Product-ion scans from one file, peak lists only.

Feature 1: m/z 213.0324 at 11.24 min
m/z 141.0112 <100%>
